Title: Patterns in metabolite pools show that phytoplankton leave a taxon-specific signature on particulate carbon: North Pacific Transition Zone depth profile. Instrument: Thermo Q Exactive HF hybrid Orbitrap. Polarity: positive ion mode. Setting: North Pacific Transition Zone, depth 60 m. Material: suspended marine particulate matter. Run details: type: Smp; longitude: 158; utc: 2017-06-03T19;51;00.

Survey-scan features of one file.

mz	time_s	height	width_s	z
258.990	620	3.7e4	16	-
211.867	620	3.1e4	8	-
741.564	621	4.1e4	6	-
257.990	621	3.9e4	21	-
149.071	623	1.2e5	8	-
198.965	623	4.1e4	12	-
441.011	623	3.7e4	9	-
737.569	624	4.4e4	9	-
157.170	625	2.2e5	19	1
242.223	625	1.4e5	17	-
255.107	625	1.3e5	10	-
189.123	625	6.5e4	11	-
165.058	625	5.0e4	8	-
93.055	625	3.8e4	6	-
145.076	625	3.2e4	10	-
159.076	626	2.0e5	9	-
147.100	626	8.6e4	24	-
162.103	626	3.6e4	5	-
149.063	627	6.8e4	9	-
654.073	627	4.5e4	7	-
86.072	627	4.2e4	8	-
576.564	627	4.2e4	12	-
200.962	627	3.4e4	8	-
161.033	627	3.3e4	9	-
227.513	628	3.8e4	4	-
165.961	628	3.6e4	20	-
445.555	629	3.8e4	8	-
604.564	629	4.5e4	13	-
361.506	629	4.3e4	23	-
447.692	629	3.8e4	8	-
102.067	629	3.8e4	6	-
361.160	630	5.7e4	9	-
82.066	630	3.9e4	11	-
122.097	630	3.5e4	17	-
89.110	631	4.2e4	9	-
323.970	631	3.5e4	14	-
289.139	632	7.2e4	9	-
227.509	632	4.3e4	7	-
315.543	632	3.7e4	14	-
441.010	632	3.7e4	8	-
